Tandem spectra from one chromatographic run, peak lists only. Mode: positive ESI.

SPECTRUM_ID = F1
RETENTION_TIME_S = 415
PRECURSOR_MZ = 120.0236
#m/z	Intensität
78.9973	159
84.9599	67
96.9412	33
96.9952	149
97.0077	934
102.0131	98
102.0913	31
120.0236	999

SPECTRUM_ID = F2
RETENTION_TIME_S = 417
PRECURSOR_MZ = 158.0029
#m/z	Intensität
72.9374	96
78.9973	93
88.9684	56
90.9477	117
97.0076	611
102.0912	35
106.9919	336
107.9502	74
108.9583	49
111.9681	37
125.0025	999
125.9608	118
128.9508	320
135.9453	141
146.9613	300
148.0182	32
153.9557	187

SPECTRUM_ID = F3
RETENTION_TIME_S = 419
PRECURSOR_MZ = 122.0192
#m/z	Intensität
70.0129	87
78.9973	54
79.0181	329
88.0233	154
97.0077	324
99.0032	44
104.0083	30
116.9663	42
120.0236	21
122.0192	999

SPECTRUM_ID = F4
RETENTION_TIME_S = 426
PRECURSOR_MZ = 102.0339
#m/z	Intensität
70.0128	151
74.0604	38
74.0967	47
78.9973	161
79.0181	736
84.9598	269
88.0232	303
97.0076	999

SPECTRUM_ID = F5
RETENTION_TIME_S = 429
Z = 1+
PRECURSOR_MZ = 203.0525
#m/z	Intensität
90.7876	39
91.3214	45
120.6401	46
158.1174	60
192.9117	117
203.0526	999

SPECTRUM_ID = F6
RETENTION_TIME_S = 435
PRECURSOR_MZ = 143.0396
#m/z	Intensität
78.9973	69
79.0180	39
84.9598	203
88.0233	58
97.0077	375
102.0130	68
102.9702	97
116.9719	90
118.9675	74
120.0236	999
120.9807	59
125.0237	39
128.9506	57

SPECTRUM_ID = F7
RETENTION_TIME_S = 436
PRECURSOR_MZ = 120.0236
#m/z	Intensität
78.9307	45
78.9971	142
84.9600	29
96.9412	53
96.9952	320
97.0076	942
102.0132	82
102.0913	55
115.0060	39
120.0236	999

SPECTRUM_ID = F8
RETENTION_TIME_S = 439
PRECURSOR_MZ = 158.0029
#m/z	Intensität
72.9375	78
78.9973	88
88.9684	62
90.9478	72
97.0076	621
106.9920	290
107.9503	55
108.9582	34
125.0025	999
125.9608	87
128.9507	194
135.9455	124
146.9613	244
148.0182	36
153.9557	96

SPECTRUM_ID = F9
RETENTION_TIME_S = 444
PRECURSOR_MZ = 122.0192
#m/z	Intensität
70.0129	221
78.9973	37
79.0180	999
88.0232	357
97.0076	175
116.9663	40
122.0192	572

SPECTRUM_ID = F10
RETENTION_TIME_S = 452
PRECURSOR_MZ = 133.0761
#m/z	Intensität
74.9378	38
89.0021	313
90.0009	54
92.9481	20
98.0074	205
99.0060	28
105.0701	10
106.0652	11
115.9641	33
117.9595	64
118.9675	16
119.9575	19
125.9608	10
133.0760	999

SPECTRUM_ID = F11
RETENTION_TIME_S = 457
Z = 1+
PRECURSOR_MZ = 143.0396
#m/z	Intensität
70.0129	42
78.9972	61
79.0181	216
84.9598	174
88.0232	111
97.0077	436
100.1122	38
102.0132	58
102.9704	59
116.9722	47
118.9673	76
120.0237	999
120.9808	32

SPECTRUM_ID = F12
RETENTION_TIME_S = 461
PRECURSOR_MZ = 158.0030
#m/z	Intensität
72.9375	58
74.9377	43
75.9356	43
78.9972	97
88.9685	49
90.9479	77
97.0077	588
102.0915	45
106.9920	335
107.9507	41
112.0756	32
115.9639	31
116.9615	33
117.9595	44
125.0026	999
125.9612	67
128.9507	180
134.9719	55
135.9457	105
135.9700	49
146.9614	195
148.0184	30
153.9557	108

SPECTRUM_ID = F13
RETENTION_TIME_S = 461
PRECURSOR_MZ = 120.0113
#m/z	Intensität
78.9309	77
78.9974	123
92.0495	38
96.9410	46
96.9953	999
97.0077	653
102.0131	61
102.0915	58
115.0059	122

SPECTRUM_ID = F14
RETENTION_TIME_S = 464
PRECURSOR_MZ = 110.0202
#m/z	Intensität
72.9373	39
74.9979	68
77.9990	120
82.0654	39
87.0042	999
88.0043	55
90.9478	43
96.0094	96
105.0034	41

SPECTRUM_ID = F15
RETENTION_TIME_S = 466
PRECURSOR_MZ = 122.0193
#m/z	Intensität
70.0129	253
79.0181	999
88.0232	404
97.0077	75
122.0193	260

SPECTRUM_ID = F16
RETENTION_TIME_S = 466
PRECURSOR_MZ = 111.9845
#m/z	Intensität
70.9421	75
71.9296	33
71.9405	38
77.0132	37
88.0044	110
88.9525	50
89.0020	999
95.0240	30
97.0099	31
98.0073	481
100.0112	62

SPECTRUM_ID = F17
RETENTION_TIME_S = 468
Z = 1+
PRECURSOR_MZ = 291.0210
#m/z	Intensität
88.0760	40
141.9205	38
195.9732	37
220.9789	312
238.9899	999
257.0003	147
263.0260	150

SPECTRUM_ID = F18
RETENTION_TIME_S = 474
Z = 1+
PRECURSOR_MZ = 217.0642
#m/z	Intensität
119.8388	37
135.0917	999
136.0993	106
152.9529	75
158.0288	72
170.9635	412
188.9739	209
217.0645	933

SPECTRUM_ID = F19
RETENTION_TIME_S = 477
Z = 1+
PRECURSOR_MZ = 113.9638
#m/z	Intensität
71.0294	174
72.9374	383
73.0471	257
79.0545	47
86.0604	42
90.9478	277
91.0575	999
93.0368	33
96.0809	47
108.9583	116
113.9637	68

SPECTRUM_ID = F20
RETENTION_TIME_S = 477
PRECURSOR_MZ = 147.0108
#m/z	Intensität
83.0492	48
85.0285	66
87.9449	32
95.0157	159
96.9952	372
97.0078	84
102.9893	64
104.9072	32
105.9544	106
115.0056	42
119.0154	33
123.9646	999
124.0150	425
128.9711	42
137.0264	173
142.0256	86

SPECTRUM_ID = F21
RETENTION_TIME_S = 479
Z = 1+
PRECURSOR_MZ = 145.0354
#m/z	Intensität
71.0495	42
85.0285	35
97.0077	148
99.0441	164
121.9662	230
122.0193	999
127.0389	45
145.0353	35

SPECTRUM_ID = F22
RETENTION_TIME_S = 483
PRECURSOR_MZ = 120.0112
#m/z	Intensität
92.0495	36
96.9952	999
97.0076	220
115.0058	127
120.0113	85

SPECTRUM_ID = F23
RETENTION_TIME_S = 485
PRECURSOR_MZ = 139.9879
#m/z	Intensität
74.0967	999
80.9452	33
98.9612	41
98.9842	40
114.0890	107
116.9660	121
116.9720	617

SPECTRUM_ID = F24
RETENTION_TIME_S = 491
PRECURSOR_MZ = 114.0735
#m/z	Intensität
71.0294	145
72.9375	253
73.0471	251
79.0545	41
86.0603	66
90.9478	201
91.0575	999
93.0368	37
96.0809	30
108.9585	70

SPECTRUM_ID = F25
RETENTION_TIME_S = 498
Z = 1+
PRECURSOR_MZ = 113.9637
#m/z	Intensität
71.0294	130
72.9373	150
73.0471	258
90.9477	140
91.0574	999
93.0367	37
96.0807	35
108.9582	45

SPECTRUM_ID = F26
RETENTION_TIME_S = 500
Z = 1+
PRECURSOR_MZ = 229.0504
#m/z	Intensität
181.0977	135
183.0908	130
229.0500	999

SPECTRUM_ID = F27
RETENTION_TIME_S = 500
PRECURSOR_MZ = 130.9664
#m/z	Intensität
71.9296	212
72.9374	76
87.0041	99
88.0043	999
89.9399	79
90.9477	45
97.0095	537
107.9504	222
113.9637	38
115.9641	248
116.9720	58
125.9609	349
130.9664	104

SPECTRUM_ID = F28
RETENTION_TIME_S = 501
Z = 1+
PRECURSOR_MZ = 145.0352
#m/z	Intensität
71.0494	40
97.0076	149
99.0440	175
100.0756	40
121.9661	435
122.0192	999
127.0388	36
145.0353	37

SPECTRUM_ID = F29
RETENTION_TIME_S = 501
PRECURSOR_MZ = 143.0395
#m/z	Intensität
70.0129	158
78.9973	33
79.0181	999
84.9599	97
88.0232	459
97.0077	215
97.0284	34
102.0131	36
118.9672	57
120.0236	557

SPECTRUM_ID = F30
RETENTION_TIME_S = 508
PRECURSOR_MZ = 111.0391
#m/z	Intensität
79.0180	35
88.0043	999
89.0017	49
97.0095	516

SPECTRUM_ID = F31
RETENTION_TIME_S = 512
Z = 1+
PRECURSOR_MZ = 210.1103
#m/z	Intensität
117.9598	59
151.0387	137
164.0706	80
176.9796	111
210.1105	999

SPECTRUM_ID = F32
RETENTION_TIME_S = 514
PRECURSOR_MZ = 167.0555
#m/z	Intensität
84.9598	999
102.9702	338
120.9808	275
138.9915	35
143.9968	74
167.0556	56

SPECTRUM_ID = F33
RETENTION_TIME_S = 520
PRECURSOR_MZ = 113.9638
#m/z	Intensität
71.0294	116
72.9374	107
73.0471	259
90.9477	79
91.0574	999
93.0367	36
96.0809	31

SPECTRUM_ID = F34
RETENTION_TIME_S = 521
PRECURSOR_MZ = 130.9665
#m/z	Intensität
71.9296	121
72.9375	39
87.0041	83
88.0044	999
89.9401	46
97.0096	539
107.9505	122
111.0203	33
113.9638	37
115.9642	242
116.9720	59
125.9611	177
130.9665	55

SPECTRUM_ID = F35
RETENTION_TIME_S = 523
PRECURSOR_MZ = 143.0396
#m/z	Intensität
70.0129	202
79.0181	999
84.9599	60
88.0232	430
97.0077	100
100.1119	31
118.9674	48
120.0236	245

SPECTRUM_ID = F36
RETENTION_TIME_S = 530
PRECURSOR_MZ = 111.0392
#m/z	Intensität
79.0181	36
83.0492	39
88.0043	999
89.0019	63
93.0700	41
97.0096	499

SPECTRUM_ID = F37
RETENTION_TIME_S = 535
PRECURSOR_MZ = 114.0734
#m/z	Intensität
71.0294	210
72.9374	129
73.0471	253
79.0545	38
90.9477	107
91.0574	999
93.0367	40
108.9584	36

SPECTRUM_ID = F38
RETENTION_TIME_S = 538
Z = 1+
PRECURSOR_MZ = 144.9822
#m/z	Intensität
71.0495	38
97.0077	113
99.0441	174
100.0758	46
103.9555	62
121.9662	999
122.0192	651
127.0389	41
144.9822	58

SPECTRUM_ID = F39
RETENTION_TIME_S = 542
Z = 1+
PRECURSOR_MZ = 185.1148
#m/z	Intensität
70.0650	27
84.9598	689
93.0696	29
94.9472	29
102.9702	206
111.0441	30
114.9561	88
115.9634	54
116.0018	35
116.9720	185
117.9796	148
120.9649	95
120.9807	141
121.1007	27
132.9669	68
133.9747	50
134.0124	46
139.9876	25
140.0887	43
143.9970	69
152.0245	30
161.9698	55
162.0074	186
180.0182	38
185.1149	999

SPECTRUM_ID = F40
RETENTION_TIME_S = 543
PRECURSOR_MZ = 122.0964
#m/z	Intensität
70.0129	282
79.0181	999
88.0232	326
122.0964	156

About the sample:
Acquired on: Q Exactive
Study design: Validation of annotations of leucinostatins and streptomycins in culture extracts of a fungal symbiont (Penicillium/Ampelomyces). Authentic compounds were co-injected with the extract, with blank injections between samples.
Run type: blank
Method: Q Exactive, Scherzo column
Dataset: Fungal symbiont annotation validation
MassIVE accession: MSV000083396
